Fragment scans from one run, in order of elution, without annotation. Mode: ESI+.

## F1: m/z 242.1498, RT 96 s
64.9597:2 69.0705:34 84.9602:5 86.0353:9 96.0812:2 98.0354:1 114.0664:88 114.0916:9 115.0699:2 116.0457:100 117.0491:2 128.0818:1 149.0236:5 156.0767:84 157.0809:3 162.9737:2 174.0873:42 175.0902:2 215.0700:6

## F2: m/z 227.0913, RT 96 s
55.0186:4 73.0290:44 95.0499:3 114.0914:3 123.0443:9 125.0963:1 140.0468:43 141.0503:2 142.9503:1 155.0702:36 156.0734:2 167.0035:3 167.0705:2 179.0705:3 181.0494:100 182.0526:5 209.0807:17 227.0912:2

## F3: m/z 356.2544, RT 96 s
69.0705:2 85.0652:10 95.0495:1 96.0811:6 112.0759:2 113.0599:8 113.1077:2 114.0915:100 115.0756:1 115.0948:2 131.1180:12 166.1227:2 168.1129:3 190.1226:4 207.1490:3 208.1332:18 225.1602:1 226.1911:2 227.1752:12 228.1594:2 244.2012:4 338.2445:4 356.2527:1

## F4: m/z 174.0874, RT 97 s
58.0658:1 59.0498:4 71.0496:1 86.0354:10 86.0605:4 98.0354:4 114.0664:87 115.0700:1 116.0457:100 128.0820:2 138.0662:1 139.0501:2 156.0767:29 174.0870:2

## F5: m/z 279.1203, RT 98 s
61.0114:22 69.0704:5 75.9240:6 79.0271:5 82.9900:4 84.9668:6 148.8851:5 149.0233:99 153.0180:35 204.0753:7 219.0592:6 279.1203:100

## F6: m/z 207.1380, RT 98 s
57.0707:4 67.0549:15 69.0704:4 81.0703:4 83.0497:4 85.0653:12 93.0702:7 95.0495:3 95.0859:100 96.0891:4 105.0702:11 107.0859:19 109.0652:5 109.1014:4 113.0600:4 119.0857:26 121.1014:15 123.0806:84 123.1169:9 124.0839:5 131.0855:4 133.1012:6 135.1167:4 137.0961:6 147.0805:6 147.1167:16 149.0961:34 151.0753:3 151.1480:4 161.1323:23 163.1115:3 165.1274:12 174.1037:3 184.9692:11 189.1275:19 207.1377:22

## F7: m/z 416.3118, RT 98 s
60.0563:24 71.0497:5 81.0704:7 84.0560:1 89.0601:1 93.0702:4 95.0858:1 103.0391:3 107.0858:4 109.1013:2 123.1168:1 133.1015:1 135.1168:6 151.1116:1 153.1273:5 210.1601:10 228.1708:22 229.1727:1 230.1859:3 246.1812:73 247.1847:4 398.3008:2 416.3116:100

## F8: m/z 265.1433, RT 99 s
69.0339:23 93.0702:34 95.0496:43 95.0859:23 105.0701:41 107.0857:18 109.0650:29 111.0444:35 113.0600:21 119.0857:72 121.0284:18 121.0649:47 123.0806:25 131.0857:35 133.1008:19 135.0804:85 142.9504:26 145.1011:36 147.0805:51 157.1008:23 159.0804:50 159.1166:43 161.0961:44 165.0909:42 172.0886:23 173.0961:31 173.1327:22 175.0752:100 175.1115:46 183.1171:23 187.1117:44 189.1270:18 199.1116:18 201.1271:35 203.1068:24 211.1124:20

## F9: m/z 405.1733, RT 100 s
63.9023:13 63.9060:21 102.9131:2 212.1268:2 216.8882:3 270.7784:2 273.1305:4 405.1730:100

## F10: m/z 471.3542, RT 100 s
63.8861:12 69.0705:3 96.0811:23 97.0652:1 98.9757:1 113.1076:8 114.0916:100 115.0756:2 115.0949:3 132.1019:11 209.1648:41 210.1488:3 210.1682:1 226.1906:8 227.1752:53 228.1593:82 229.1624:6 245.1858:50 246.1891:4 322.2486:29 323.1178:1 323.2512:3 339.2774:1 340.2592:28 341.2424:42 342.2476:5 358.2698:53 359.2739:7 435.3332:3 453.3433:35 454.3303:13 471.3538:49

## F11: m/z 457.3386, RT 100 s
69.0702:2 96.0812:12 113.1074:4 114.0915:100 115.0948:1 131.1180:12 132.1024:1 195.1487:2 209.1641:7 214.1431:1 226.1911:6 227.1753:34 228.1595:14 228.1788:2 244.2017:16 245.2051:1 308.2325:1 309.2169:1 322.2481:2 327.2274:6 339.2754:2 340.2589:13 341.2431:4 357.2852:6 439.3250:12 440.3104:7 441.3158:1

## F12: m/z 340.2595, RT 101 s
64.8828:3 64.8864:2 69.0705:14 71.0861:1 73.0653:1 79.0547:3 96.0811:77 97.0650:4 97.0843:1 113.1076:32 114.0915:84 115.0754:4 115.0947:1 150.9502:2 208.1806:4 209.1647:100 210.1495:1 210.1677:6 226.1911:12 227.1751:48 228.1592:14 322.2487:31 340.2590:60

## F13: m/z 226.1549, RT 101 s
64.0149:2 69.0705:100 70.0656:5 71.0498:8 83.0861:2 84.0813:55 95.0856:1 96.0813:2 97.0652:2 97.0763:4 98.0604:15 99.0443:28 100.0476:2 107.0857:10 108.0895:2 109.0650:5 113.1077:2 114.0914:14 115.0868:35 121.1013:3 123.0801:2 123.1171:2 125.0963:2 140.0818:21 141.0658:11 149.0958:5 158.0922:17 165.0069:4 166.0080:7 167.0036:5 167.1059:4 180.1491:2 183.1388:4 208.1442:2 209.1643:4 226.1549:29

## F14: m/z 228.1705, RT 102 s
61.0112:1 69.0704:28 70.0656:1 70.0737:1 84.0561:2 114.0915:10 142.0976:16 142.9500:1 143.1006:1 150.9518:1 152.1177:5 160.1079:100 161.1116:3 210.1600:2 228.1705:65

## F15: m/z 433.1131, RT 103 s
63.9106:6 89.0602:8 133.0859:2 153.0182:100 153.0538:4 154.0216:3 174.0679:2 181.0496:3 186.0677:2 189.0908:4 191.0705:3 193.0858:2 217.0858:27 219.0650:2 245.0806:28 246.0844:2 263.0905:3

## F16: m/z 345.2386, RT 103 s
55.0549:3 63.9044:5 69.0703:3 96.0813:7 97.0651:2 101.0601:2 113.1077:1 114.0916:100 115.0757:3 115.0947:3 132.1020:16 137.0597:2 195.1499:2 209.1652:1 214.1440:3 227.1754:8 228.1595:56 229.1623:3 245.1860:15 327.2278:23 328.2317:2

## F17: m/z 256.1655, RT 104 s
69.0705:18 86.0604:2 110.0715:6 111.0795:2 128.0819:10 134.9561:3 142.0975:2 146.0810:4 150.9513:2 153.0179:1 154.0213:1 170.0924:100 171.0962:4 178.9460:1 188.1030:38 196.1445:4 238.1550:5 256.1654:23

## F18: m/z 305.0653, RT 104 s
153.0186:9 162.0560:3 163.0582:5 172.0517:6 199.0386:4 200.0468:6 215.0350:2 215.0706:17 228.0427:3 228.9291:2 230.0573:34 231.0275:2 231.0627:4 233.0799:1 243.0650:100 244.0684:8 246.0522:6 246.9393:1 258.0521:19 259.0594:8 272.0328:2 273.0399:7 274.0475:18 275.0500:2 287.0551:18 288.0587:1 289.0349:1 290.0418:15 305.0654:99

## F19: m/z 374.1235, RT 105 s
123.0442:22 147.0443:2 163.0390:4 175.0387:4 177.0546:60 178.0585:2 189.0546:6 199.0387:1 201.0544:5 205.0495:100 206.0531:4 217.0495:16 218.0533:1 222.0762:12 225.8855:2 229.0499:3 234.0758:4 297.0756:3 311.0911:7 339.0860:1

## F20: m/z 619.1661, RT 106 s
81.0340:4 109.0285:4 125.0600:3 139.0389:28 151.0389:100 152.0422:4 163.0388:5 169.0496:11 181.0491:4 247.0599:2 295.0816:2

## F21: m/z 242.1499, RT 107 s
69.0705:19 70.0659:3 73.0401:2 84.9601:4 98.0353:4 99.0192:2 99.0431:10 116.0456:100 117.0489:2 156.0766:5 162.9735:2 174.0873:27 181.9969:2 208.8840:1 210.1237:3

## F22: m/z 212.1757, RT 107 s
55.0550:2 60.0563:100 67.0549:3 69.0705:14 71.0498:1 72.0562:1 79.0547:5 81.0704:4 83.0495:2 83.0859:1 84.0560:4 88.0761:2 91.0546:2 93.0703:33 94.0735:1 95.0859:6 97.0651:5 107.0858:33 108.0892:1 109.1014:7 111.0807:1 126.1026:35 135.1167:6 144.1131:17 167.0700:1 194.1653:3 212.1756:43

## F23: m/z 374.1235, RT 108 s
123.0442:24 163.0387:5 175.0394:4 177.0546:63 178.0580:1 189.0546:7 199.0388:1 201.0547:6 205.0495:100 206.0531:4 217.0494:16 222.0761:15 225.8856:3 229.0489:3 234.0761:1 297.0759:3 311.0915:8 339.0862:1

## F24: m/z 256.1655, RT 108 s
69.0705:20 110.0715:5 111.0794:2 128.0819:15 134.9561:3 142.0975:2 146.0813:2 150.9511:3 152.9659:1 170.0923:100 171.0960:3 178.9457:2 188.1029:57 189.1061:2 196.1446:2 256.1653:16

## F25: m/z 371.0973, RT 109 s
85.0290:64 103.0393:30 133.0285:19 150.0314:13 159.0447:14 175.0395:20 177.0186:37 177.0549:22 179.0343:15 181.0494:65 187.0391:17 191.0336:42 193.0489:13 195.0292:17 197.0444:41 199.0391:8 204.0422:7 205.0496:83 207.0294:7 209.0441:50 215.0340:27 219.0287:16 219.0652:49 221.0445:37 223.0595:15 229.0491:8 233.0441:100 235.0607:6 243.0294:28 247.0599:71 251.0553:16 257.0449:24 260.0322:20 263.0555:19 275.0551:78 293.0663:20

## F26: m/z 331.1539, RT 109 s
91.0545:11 95.0496:7 109.0650:6 119.0493:19 121.0648:9 129.0700:11 131.0494:7 135.0805:6 137.0597:97 149.0597:19 151.0754:100 157.0649:15 161.0596:15 161.0959:6 163.0754:31 165.0911:6 167.0855:6 174.0675:8 175.0754:6 189.0910:30 193.0651:8 193.1014:8 195.0806:24 221.0606:13 221.0956:17 223.0755:14 225.0904:16 227.1064:59 240.0779:6 249.0917:9 253.0859:26 253.1223:27 255.1011:34 267.1018:13 272.1038:6 285.1118:17

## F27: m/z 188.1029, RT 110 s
55.9351:3 58.0658:2 79.0218:1 84.0812:2 86.0605:4 88.0218:2 100.0873:2 105.9350:1 110.0715:18 111.0793:6 112.0870:2 126.1026:2 128.0820:14 129.0699:2 131.0857:5 137.0116:1 142.0977:4 144.9474:3 146.0809:3 147.1169:1 148.0518:1 161.0599:6 161.0960:8 165.0067:2 170.0924:100 171.0963:3 174.0673:1 188.1030:23

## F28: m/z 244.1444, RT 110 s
69.0706:7 114.0915:2 148.0866:1 157.0107:1 160.0869:13 166.9954:3 176.0818:91 177.0854:4 185.0059:3 188.0809:2 189.0895:2 192.0764:4 226.1343:6 244.1443:100

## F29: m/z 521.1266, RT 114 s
89.0600:14 153.0172:11 169.0471:13 191.0311:21 192.0022:14 198.0218:10 206.0551:20 521.1248:100

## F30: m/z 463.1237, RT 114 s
143.0339:1 153.0183:100 154.0216:5 183.0654:2 192.0778:2 204.0776:3 206.0578:1 211.0599:2 216.0773:2 217.0493:2 219.1015:2 221.0807:6 223.0601:1 223.0968:2 232.0727:5 236.0676:3 244.0731:2 245.0443:1 247.0965:16 249.0766:3 251.0912:2 260.0678:2 275.0912:21 276.0949:2 278.0780:2 293.1023:3 446.2630:9

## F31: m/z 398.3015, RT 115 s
60.0563:23 69.0704:2 71.0497:4 72.0562:1 81.0705:7 84.0561:14 93.0703:4 95.0855:1 101.0600:1 107.0858:5 109.1017:1 111.0808:1 123.1170:1 133.1010:1 135.1169:7 151.1122:1 153.1274:5 192.1502:1 210.1248:2 210.1601:33 211.1635:2 212.1762:1 222.1597:1 228.1705:51 229.1734:3 230.1852:4 254.1878:1 380.2926:7 398.3012:100

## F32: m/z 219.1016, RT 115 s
61.0112:2 63.9869:5 129.0701:13 131.0494:2 131.0856:26 132.0886:2 134.9566:3 137.0597:2 141.0699:16 144.0571:3 145.0648:2 150.9511:3 157.0110:4 157.0649:17 158.0728:6 159.0065:7 159.0805:32 160.0520:3 160.0842:2 161.0958:3 163.0750:2 169.0646:12 170.0723:5 173.0961:2 174.0676:48 175.0754:11 186.0676:13 187.0746:3 188.0832:3 189.0910:100 190.0943:7 191.1069:6 192.9621:3 201.0909:41 202.0942:3 219.1015:41

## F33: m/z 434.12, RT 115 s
121.0286:3 271.0601:6 281.0813:3 283.0599:100 284.0635:38 285.0660:3 295.0602:7 296.0644:3 297.0748:3 309.0401:2 309.0750:18 310.0786:6 311.0553:2 313.0704:90 314.0739:36 315.0766:3 323.0908:26 324.0942:11 325.0677:3 333.0753:4 334.0785:2 337.0703:32 338.0739:16 343.0799:3 349.0704:15 350.0741:7 351.0853:6 352.0903:3 361.0704:11 362.0734:6 367.0809:6 368.0847:3 379.0812:12 380.0836:6 397.0913:8 398.0943:5

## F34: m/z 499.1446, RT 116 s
69.0339:2 77.9506:1 81.0340:3 85.0288:3 97.0289:2 109.0289:2 120.9235:1 127.0387:7 153.0181:100 153.0550:6 154.0216:4 169.0493:8 171.0286:8 184.0725:9 185.0805:9 205.8065:2 230.0268:2 260.1023:7 261.1071:2 262.1184:14 263.1226:3 275.0936:2 297.0594:2 333.7214:1 334.0240:2 354.1093:2 363.3906:2 430.1613:11 431.1638:8

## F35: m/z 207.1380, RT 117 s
67.0548:16 69.0340:4 69.0706:4 81.0703:4 85.0653:13 93.0703:8 95.0497:4 95.0859:100 96.0890:4 105.0702:11 107.0857:19 109.0651:4 109.1016:5 113.0598:5 119.0857:30 121.1014:18 123.0805:90 123.1168:10 124.0836:5 131.0857:4 133.1013:7 137.0960:7 147.0805:6 147.1167:16 149.0960:40 151.0755:4 151.1477:4 161.0961:4 161.1324:29 165.1273:14 171.1170:5 174.1038:4 179.1423:4 184.9690:8 189.1273:24 207.1377:27

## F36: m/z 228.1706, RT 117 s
55.0549:3 60.0563:100 61.0112:2 67.0547:6 69.0340:7 72.0562:38 73.0640:11 79.0549:5 81.0704:14 91.0543:4 93.0702:19 94.0781:5 95.0496:5 95.0860:6 97.0652:8 105.0703:3 107.0860:10 109.0649:6 109.1014:52 110.0726:17 114.0916:12 119.0859:5 121.1011:5 123.1169:3 126.1027:5 133.1014:6 137.0960:12 139.1118:3 150.1280:5 151.1120:8 152.1189:3 194.1654:3 196.1443:97 197.1477:5 210.1600:6 228.1707:69

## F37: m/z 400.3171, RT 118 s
71.0498:3 81.0704:4 84.0561:1 93.0705:2 107.0857:2 135.1169:4 153.1274:2 167.0699:2 211.1616:1 212.1757:64 213.1786:3 230.1862:57 231.1909:3 291.1006:1 315.0861:3 330.1094:2 343.1169:1 382.3064:9 383.3096:1 400.3167:100

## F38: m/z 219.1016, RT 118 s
61.0112:3 91.0548:1 129.0701:14 131.0492:3 131.0857:26 134.9562:6 137.0591:3 141.0699:16 144.0572:2 145.0646:2 150.9510:5 152.9666:2 157.0108:6 157.0648:18 158.0724:7 159.0066:10 159.0805:28 160.0518:1 161.0961:4 163.0755:3 169.0646:13 170.0723:6 173.0965:1 174.0675:48 175.0750:12 186.0674:11 187.0736:3 188.0830:4 189.0910:100 190.0941:7 191.0699:1 191.1064:5 192.9623:5 201.0909:40 202.0945:3 219.1015:40

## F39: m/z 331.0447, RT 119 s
253.0120:2 271.0233:14 272.0282:1 283.9947:2 299.0183:100 300.0227:9 300.9973:2 315.0131:1 315.0847:1 316.0210:51 317.0240:4 331.0445:54

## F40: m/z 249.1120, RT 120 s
128.0620:7 129.0699:22 131.0855:35 133.0648:5 141.0698:6 143.0853:9 144.0567:7 145.0648:7 146.0722:3 153.0702:5 157.0647:18 159.0803:73 160.0836:4 161.0959:23 169.0760:6 170.0721:9 171.0801:17 172.0514:5 173.0596:8 175.0748:5 187.0751:54 188.0802:4 189.0909:29 198.0680:4 199.0750:10 203.0700:6 204.0778:35 205.0856:6 216.0781:14 217.0849:4 218.0931:5 219.1011:6 221.1165:8 231.1013:23 234.0873:5 249.1118:100

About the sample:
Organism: Euphorbiaceae
Instrument: Q-Exactive Plus
Preparation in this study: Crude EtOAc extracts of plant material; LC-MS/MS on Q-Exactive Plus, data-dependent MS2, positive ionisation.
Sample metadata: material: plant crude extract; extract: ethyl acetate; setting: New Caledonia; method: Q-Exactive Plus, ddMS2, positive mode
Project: New Caledonian Euphorbiaceae part2
